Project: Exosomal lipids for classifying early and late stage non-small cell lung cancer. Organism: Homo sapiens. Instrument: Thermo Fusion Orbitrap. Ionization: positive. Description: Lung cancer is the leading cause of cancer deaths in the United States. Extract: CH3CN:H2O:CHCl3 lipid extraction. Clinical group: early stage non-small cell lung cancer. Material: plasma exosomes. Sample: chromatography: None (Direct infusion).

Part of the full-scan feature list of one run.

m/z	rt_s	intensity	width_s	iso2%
732.554	117	6.5e5	210	-
812.616	117	5.6e5	216	-
640.603	117	5.5e5	216	-
337.235	117	5.3e5	210	-
520.340	117	3.4e5	216	-
677.685	117	3.2e5	216	-
809.589	117	3.2e5	210	-
706.538	117	1.2e5	183	-
742.575	117	1.1e5	161	-
525.374	117	9.4e4	135	-
812.672	117	9.0e4	65	-
801.684	117	8.6e4	97	-
871.743	117	8.0e4	27	-
188.128	117	7.4e4	22	-
896.770	117	7.4e4	70	-
339.345	123	8.7e5	404	-
756.554	123	4.1e5	216	-
734.570	123	3.0e5	216	-
814.624	123	7.7e4	81	-
463.150	123	7.1e4	54	-
530.403	128	1.1e5	178	-
252.159	128	9.3e4	258	-
217.107	128	7.4e4	199	-
770.606	133	6.5e4	38	-
869.700	139	5.9e4	54	-
410.472	139	5.4e4	32	-
529.399	144	3.9e5	216	-
408.308	144	3.0e5	253	-
429.089	144	6.4e4	38	-
767.578	144	6.3e4	43	-
834.754	150	8.3e4	65	-
413.266	150	6.0e4	65	-
855.741	155	9.3e4	210	-
879.741	155	7.7e4	167	-
853.726	155	7.2e4	167	-
1213.787	160	1.0e5	43	-
235.206	160	8.3e4	274	-
645.558	160	7.7e4	97	-
790.623	160	6.3e4	54	-
386.326	160	6.0e4	43	-
772.585	160	5.8e4	43	-
346.222	160	5.6e4	38	-
469.329	160	5.4e4	43	-
360.324	166	1.1e6	259	-
226.180	166	1.3e5	307	-
606.406	166	6.9e4	32	-
669.558	166	6.7e4	32	-
250.178	166	5.8e4	32	-
687.442	171	7.5e4	151	-
474.327	171	7.0e4	135	-
792.590	171	6.0e4	43	-
235.180	171	5.6e4	32	-
685.436	182	6.6e5	231	-
856.724	182	6.0e4	59	-
333.204	187	8.0e4	54	-
712.551	193	9.3e4	178	-
662.557	193	5.4e4	38	-
569.433	198	7.4e4	43	-
897.731	203	9.3e4	167	-
582.546	203	7.0e4	86	-
532.369	203	6.8e4	59	-
416.285	203	6.5e4	156	-
315.253	209	1.0e6	270	-
713.422	209	1.1e5	194	-
564.447	209	9.8e4	54	-
871.715	209	8.4e4	113	-
377.301	209	7.7e4	140	-
732.635	209	7.2e4	124	-
759.587	209	6.6e4	48	-
680.480	214	3.4e6	274	11
663.454	214	1.5e6	215	-
810.601	214	1.4e6	48	-
876.802	214	7.5e5	75	-
808.585	214	5.5e5	32	-
701.410	214	4.5e5	205	-
824.770	214	3.9e5	92	-
599.390	214	3.5e5	216	-
736.543	214	2.8e5	118	-
757.557	214	2.0e5	216	-
684.203	214	1.8e5	259	-
852.793	214	1.3e5	216	-
340.348	214	1.1e5	350	-
353.209	214	1.0e5	183	-
696.526	214	8.5e4	43	-
460.312	214	8.1e4	124	-
906.710	214	7.7e4	65	-
901.805	214	7.7e4	27	-
425.286	214	7.7e4	81	-
372.259	214	6.8e4	48	-
899.789	214	6.6e4	59	-
344.316	214	6.5e4	75	-
669.629	214	5.8e4	70	-
686.439	220	2.9e5	210	-
599.444	220	1.9e5	59	-
670.641	220	1.8e5	75	-
236.113	220	9.3e4	183	-
611.501	220	8.2e4	65	-
517.305	220	7.7e4	59	-
605.357	220	7.0e4	75	-
895.715	220	6.8e4	129	-
